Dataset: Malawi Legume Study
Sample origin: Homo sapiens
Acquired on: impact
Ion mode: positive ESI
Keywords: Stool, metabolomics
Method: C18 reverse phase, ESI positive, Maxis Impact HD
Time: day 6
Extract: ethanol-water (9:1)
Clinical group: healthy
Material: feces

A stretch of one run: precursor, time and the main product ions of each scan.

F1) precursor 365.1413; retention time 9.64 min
strong (>30%): 365.1366
medium (5-30%): 124.0825 158.9648 161.0137 191.0766 195.1064 213.9398 226.9535 291.1584 363.1410 363.1913 363.2578
weak (<5%): 90.9788 159.0624 166.0557 191.0052 225.1146 237.1134 297.1277 301.0226 305.1810 309.1666 319.2269 322.1749

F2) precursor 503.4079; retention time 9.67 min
strong (>30%): 457.2807 501.2814 501.3463 501.3849 503.4111
medium (5-30%): 80.9487 110.1017 152.1000 179.1029 209.0746 212.2313 233.0268 244.1053 250.8786 289.2058 298.9778 301.9752 317.1032 331.2242 359.1913 375.1514 431.4510 433.2212 445.2460 480.6961 500.2529 501.2384 501.4864

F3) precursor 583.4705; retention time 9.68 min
strong (>30%): 583.4775
medium (5-30%): 80.0575 90.9773 133.1028 174.1581 207.1850 263.2380 264.1711 264.2703 279.1593 283.1412 297.1340 300.1943 311.2975 315.1672 325.2099 326.2173 331.2010 356.2092 569.8826 570.5234 580.4466 580.5471 581.1624 581.2753 581.3257 581.4090 581.4809

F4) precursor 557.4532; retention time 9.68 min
strong (>30%): 284.2988 554.4262 557.4548
medium (5-30%): 87.0422 109.0890 132.9807 147.1197 156.0181 158.9660 184.1973 195.1006 221.1140 266.2274 266.2790 272.2628 274.1792 295.9101 303.3135 331.9290 337.1609 501.8208 515.3148 536.3565 538.5255 539.5209 541.5687 554.3041 555.4269

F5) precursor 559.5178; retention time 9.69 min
strong (>30%): 515.3164 538.5176 556.5475 557.4572 559.5157
medium (5-30%): 81.0701 87.0423 93.0713 97.0982 98.8574 123.0393 149.1316 179.1431 195.0984 254.2882 264.2739 266.2864 279.2383 284.2980 285.3020 354.2053 520.5090 556.1754 556.4567 556.8906 557.2900 557.3821 557.5755

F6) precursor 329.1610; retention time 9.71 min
strong (>30%): 329.1576
medium (5-30%): 90.9749 124.0864 203.1192 207.1263 262.9753 282.1314 290.1268 311.1679 327.1073
weak (<5%): 80.9444 183.0676 213.0358 237.1156 255.1124 282.8798 283.1518

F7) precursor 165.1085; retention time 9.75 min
strong (>30%): 124.0862 165.1048
medium (5-30%): 84.0450 107.0585 125.0691 125.0886 147.0895 148.0868
weak (<5%): 106.0624 148.0685

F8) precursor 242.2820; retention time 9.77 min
strong (>30%): 242.2846
medium (5-30%): 106.9478 122.0719 127.0360 129.0662 155.1812 166.0765 187.1007 201.1211 207.1346

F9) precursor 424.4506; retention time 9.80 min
strong (>30%): 424.4533
medium (5-30%): 109.0577 123.0422 179.1060 180.0882 195.1244 200.2033 209.2304 239.1397 256.2610 283.1187
weak (<5%): 85.0273 89.0628 97.0665 137.0561 137.1344 162.9933 180.9874 181.0824 182.0816 193.0853 201.2050 225.1061 255.1071 266.1164 279.1587 422.2860 422.4583

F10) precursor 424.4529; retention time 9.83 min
strong (>30%): 424.4544
weak (<5%): 85.0271 85.1042 133.0914 165.0952 173.1752 177.0127 180.9912 181.0845 185.0988 186.2244 193.0870 193.1232 206.1137 228.2380 256.2572 280.9914 295.1582 309.1333 310.1473 362.2708 367.1582 367.2130 369.2408 378.2408 421.2628 422.1950 422.4332

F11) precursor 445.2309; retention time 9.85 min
strong (>30%): 443.3344
medium (5-30%): 89.0614 109.0977 139.0640 148.0863 179.0691 181.0833 193.1242 197.0761 205.1449 209.1088 249.2359 279.0062 297.1327 302.9554 311.0772 315.0891 331.9464 341.1875 378.2004 391.2272 399.2362 403.9689 442.1880 442.3513 443.2170 443.2662 443.4388

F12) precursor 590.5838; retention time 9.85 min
strong (>30%): 587.5040 588.5052
medium (5-30%): 263.2384 264.2703 309.2782 588.3843
weak (<5%): 305.2533 331.2585 572.5397

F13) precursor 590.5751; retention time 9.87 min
strong (>30%): 587.5038 588.5021
medium (5-30%): 236.2428 263.2391 264.2661 309.2801 331.2620 588.3878 588.5766
weak (<5%): 121.1001 179.1817 305.2531 587.3766 587.4007 588.4221 588.8950

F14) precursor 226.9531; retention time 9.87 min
strong (>30%): 90.9775
medium (5-30%): 103.0884 148.0874 158.9653 184.1537 188.0796
weak (<5%): 170.0712 224.1050

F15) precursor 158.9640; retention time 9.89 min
strong (>30%): 90.9759
weak (<5%): 90.9542 143.0755

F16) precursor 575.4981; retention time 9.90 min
strong (>30%): 575.5038
medium (5-30%): 132.9845 153.0613 197.1361 226.9591 262.2542 367.0250 369.0029 573.3589 573.4560
weak (<5%): 101.0674 137.1288 145.1014 148.0057 193.0823 200.9526 208.1327 259.0682 282.2855 287.1223 323.3127 329.1614 368.9604 375.3375 419.2400 505.1194 527.3568 536.9885

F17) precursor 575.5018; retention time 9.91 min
strong (>30%): 575.5042
medium (5-30%): 124.0891 193.0885 195.9443 263.9622 264.2605 469.3116 527.4304 573.3575 573.4230
weak (<5%): 117.0864 133.0670 170.0304 174.0516 183.0669 200.9517 240.1264 295.0468 333.2882 362.9353 371.0047 405.1917 513.3311 526.9545 532.9939 573.3018 573.4713 573.6085

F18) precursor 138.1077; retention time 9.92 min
strong (>30%): 96.0792 97.0750 98.0972 111.0960 121.0753 121.9705 122.0846 123.0906

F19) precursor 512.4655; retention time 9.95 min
strong (>30%): 246.1495 509.3276 512.4598
medium (5-30%): 109.1024 124.1070 144.0804 146.1179 152.9673 163.0785 175.1317 188.1106 195.9696 201.1122 210.1165 228.2354 247.2424 264.2692 267.1263 270.2798 272.2642 311.1812 379.1849 465.3740 469.2704 472.9809 509.2332 509.2878 510.3981

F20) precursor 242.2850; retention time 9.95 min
strong (>30%): 242.2852
medium (5-30%): 85.0928 90.9744 91.0556 135.0749 157.0793 158.0983 164.0857 173.9895 183.1373 184.0715 195.9753 201.1007 213.9778
weak (<5%): 203.1115 225.1375

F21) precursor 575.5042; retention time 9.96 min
strong (>30%): 575.5007
medium (5-30%): 90.9755 111.0805 121.1066 189.0219 195.1055 226.9465 235.9657 265.0090 351.1822 371.1898 386.1748 411.2749 469.3150 505.2591 510.0159 573.3079 573.3750 573.4421
weak (<5%): 101.0700 254.9857 266.1470 370.9933 427.2771 491.3671 527.0071 570.1334 572.4390

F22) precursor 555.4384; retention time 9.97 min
strong (>30%): 553.3507 555.4359
medium (5-30%): 145.0835 152.9597 158.9637 170.0306 187.0942 197.0317 197.0816 203.1307 221.1381 233.7601 252.9730 265.2704 269.0697 270.2513 273.1779 278.2845 327.2266 328.2309 528.4651 530.3595 534.5203 545.4206 552.6388 553.2433 553.5307 553.8499

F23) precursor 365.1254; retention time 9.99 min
strong (>30%): 90.9748 158.9656 259.9421 303.1655 363.1191 363.2141
medium (5-30%): 141.0522 173.0890 177.0888 191.1864 200.1265 214.1309 220.0043 223.0886 226.9503 244.9794 251.1352 277.1113 307.1471 307.1761 308.0817 363.1668

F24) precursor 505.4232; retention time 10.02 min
strong (>30%): 505.4224
medium (5-30%): 503.2849
weak (<5%): 115.0780 124.0888 168.0565 233.0886 236.2340 264.2696 271.0171 282.2777 284.2800 335.1117 361.2395 375.1291 399.2373 421.2369 457.2775 458.2639 461.1765 503.3389 503.8133

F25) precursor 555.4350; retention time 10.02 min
strong (>30%): 327.2288 555.4351
medium (5-30%): 87.0428 273.1814 328.2305 552.6466 553.3471 553.8417
weak (<5%): 164.0737 175.1388 229.8618 273.0977 278.2842 279.0884 282.2766 485.3404 535.5194 543.8926 552.4929 552.5333 553.2775

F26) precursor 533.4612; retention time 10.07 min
strong (>30%): 531.4353 533.4544
medium (5-30%): 123.0344 197.1176 219.1077 264.2785 265.2616 281.1435 407.1754 530.8472 531.3474 531.3954 531.5287
weak (<5%): 88.9736 99.0811 100.9049 118.8433 137.0588 207.0957 265.0790 305.1595 318.2069 349.3151 350.2071 421.0160 468.9936 530.3318 531.2715

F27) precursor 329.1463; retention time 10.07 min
strong (>30%): 87.9790 125.0770 138.0701 149.0623 150.1331 165.1141 183.0625 191.0118 195.9716 197.0788 200.0943 201.1433 207.1284 213.1186 225.0784 261.1263 285.1798 289.1498 312.2058 327.1787 327.2303
medium (5-30%): 158.9677 193.0200 195.0976 198.0824 255.1226 270.1437 310.3102

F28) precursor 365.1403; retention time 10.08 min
strong (>30%): 365.1383
medium (5-30%): 89.0597 105.0274 115.0768 153.0147 154.0992 158.9675 161.9710 177.0962 181.0831 184.8943 195.1024 197.0723 205.0848 209.0794 219.0691 226.9408 252.0238 252.8764 265.1455 301.1808 305.1765 311.2073 321.1530 322.9696 363.1820

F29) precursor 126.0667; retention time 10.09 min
strong (>30%): 126.0682
medium (5-30%): 83.0596 84.0451 84.0639 84.0798 85.0436

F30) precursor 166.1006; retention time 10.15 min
strong (>30%): 124.0868 166.0978
medium (5-30%): 84.0435
weak (<5%): 107.0599 123.0908 125.0728 148.0882 150.0675

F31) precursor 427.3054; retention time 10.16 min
strong (>30%): 427.3023
medium (5-30%): 99.0455 101.0695 158.9719 164.0998 191.0571 198.1404 237.1126 252.1439 253.0999 256.1236 274.9929 351.1735 352.1977 355.9871 365.1941 425.1734 425.2119 425.2905
weak (<5%): 85.0256 190.9036 207.1345 209.0803 279.1242 295.1354 334.0892 337.1350 381.2979

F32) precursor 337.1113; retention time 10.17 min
strong (>30%): 337.1067
weak (<5%): 86.0297 107.0476 123.0439 151.0667 153.0520 169.0316 173.0484 178.0903 191.0708 195.1046 201.0023 203.0108 203.0583 223.0876 263.1728 267.0980 269.0520 317.1641 320.1895 335.1842 335.2547 335.2948

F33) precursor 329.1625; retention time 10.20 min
strong (>30%): 90.9759 95.0488 197.0829 207.1279 218.1490 222.8665 240.0561 255.1159 263.9603 283.1200 283.1531 327.0027 327.1384
medium (5-30%): 121.1038 149.0553 169.0307 171.0576 189.1056 219.0265 223.1678 232.9360 241.1799 269.1346 289.1618 311.1717 312.3232 327.2352 327.3804

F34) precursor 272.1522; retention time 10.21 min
strong (>30%): 230.1408 272.1552
medium (5-30%): 136.0476 148.0867 149.0673 159.0676 188.0822 199.1258 201.1015 204.9828 212.1224 213.0751 214.0941 230.1009 231.1318 254.1319 270.1139 270.1399 270.2834
weak (<5%): 139.0862 243.1252

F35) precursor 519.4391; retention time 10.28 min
strong (>30%): 517.3372 519.4362
medium (5-30%): 81.0701 186.0215 191.0242 235.0932 253.1403 268.3019 275.7091 281.0760 281.1704 283.0067 291.1188 295.7746 356.8667 370.1541 380.9817 405.2171 416.4528 432.9627 453.2329 516.3622 516.5805 517.2377 517.3734 517.4304 517.4516 517.5386

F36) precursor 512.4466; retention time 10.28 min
strong (>30%): 246.1464 512.4457
medium (5-30%): 247.1525 264.2680 282.2877
weak (<5%): 109.0999 133.0835 147.0119 157.1216 176.1092 178.1152 226.9260 233.0298 248.1547 253.1339 256.2654 281.0953 311.1462 318.1630 364.9102 430.3246 443.2227 465.3825 470.2956 476.4680 509.3447 510.2354 510.3981

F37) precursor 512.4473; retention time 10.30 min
strong (>30%): 246.1493 512.4498
medium (5-30%): 157.1203 247.1528 510.2769 510.3857 510.4977
weak (<5%): 138.0611 170.2147 183.1147 236.2355 246.0575 256.2583 264.2731 265.2723 267.1525 336.1266 371.1818 378.9970 467.3980 492.4967 494.4951 509.2809 509.3201 509.5522 509.5842 510.3390 510.5918

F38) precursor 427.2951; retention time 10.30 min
strong (>30%): 83.0107 90.9773 97.0641 101.0569 102.0768 158.9590 164.0704 165.1254 181.0842 182.0863 189.0546 204.1145 226.9595 251.0817 252.2441 277.1424 289.1179 291.1265 295.1488 317.2832 355.1832 362.2620 362.9700 371.9831 379.2984 425.2196 425.2315 425.2748

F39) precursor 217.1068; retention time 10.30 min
strong (>30%): 217.1060
medium (5-30%): 80.9481 90.9766 157.0779 171.0135 213.1208
weak (<5%): 82.9450 134.0759 149.1068 200.0428

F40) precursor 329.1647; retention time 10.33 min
strong (>30%): 90.9771 123.0427 123.0829 135.0049 137.0043 137.0584 148.0911 158.9704 183.0645 190.9041 227.1244 239.0900 268.2527 269.1345 283.1478 291.1378 293.2049 327.1013 327.1672 327.3785
medium (5-30%): 148.0076 197.0798 263.8827 286.9894 304.9957

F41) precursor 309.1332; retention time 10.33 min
strong (>30%): 309.1291
medium (5-30%): 104.0017 152.9669 181.0488 194.0866 195.1898 241.1124 244.0979 249.1351 251.1272 262.1158 263.9542 270.2798 272.1861 294.0817 307.1655
weak (<5%): 106.9506 145.0961 307.2635

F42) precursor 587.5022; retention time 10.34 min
strong (>30%): 587.4992
medium (5-30%): 177.1644 180.1041 193.1692 226.9520 419.3145 456.2457 584.4720 585.2794 585.4824
weak (<5%): 135.1226 167.1053 175.1274 190.0191 191.0093 191.1764 242.2791 265.2667 268.2655 289.2504 306.2596 308.2625 319.1473 383.1923 386.9682 399.0100 445.3753 501.1429

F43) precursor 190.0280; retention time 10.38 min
strong (>30%): 87.9768 104.0079
medium (5-30%): 84.0448 107.0594 131.0238 132.0534 145.0786 146.0789 147.0164 147.9327 159.0991 163.1203 175.0821

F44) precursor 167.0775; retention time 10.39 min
strong (>30%): 124.0876
medium (5-30%): 125.0877
weak (<5%): 123.0934 126.0647

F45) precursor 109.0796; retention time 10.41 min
strong (>30%): 109.0762
medium (5-30%): 108.0557 108.0810 109.0545

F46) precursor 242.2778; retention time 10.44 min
strong (>30%): 107.9666 140.0479 195.9304 225.0908
medium (5-30%): 189.1149 224.1675

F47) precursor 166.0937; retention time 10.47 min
strong (>30%): 124.0874
medium (5-30%): 84.0456 123.0901 125.0733 125.0858 148.0872
weak (<5%): 107.0630

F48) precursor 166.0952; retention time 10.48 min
strong (>30%): 124.0871 166.0984
medium (5-30%): 125.0759
weak (<5%): 148.0885

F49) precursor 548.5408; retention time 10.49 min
strong (>30%): 236.2387 264.2705 265.2727 298.3517 548.5349
medium (5-30%): 85.0112 166.0328 236.9809 237.1149 237.2411 238.2546 254.2482 282.2515 282.2800 292.3017 341.1923 387.2521 415.2010 437.2184 461.2494 475.2791 483.2808 488.4208 527.5255 530.5368 546.3335 546.4232 546.4791

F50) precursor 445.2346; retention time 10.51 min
strong (>30%): 443.2321 443.3372
medium (5-30%): 101.0697 127.1033 140.0319 149.1032 150.0636 179.1078 190.0232 195.9707 219.0986 233.0232 251.1268 255.1550 263.9607 265.1797 304.9803 309.1380 310.1970 311.1841 341.1993 399.2244 400.2369 402.2020 429.2512 429.2849 442.3921 443.1651
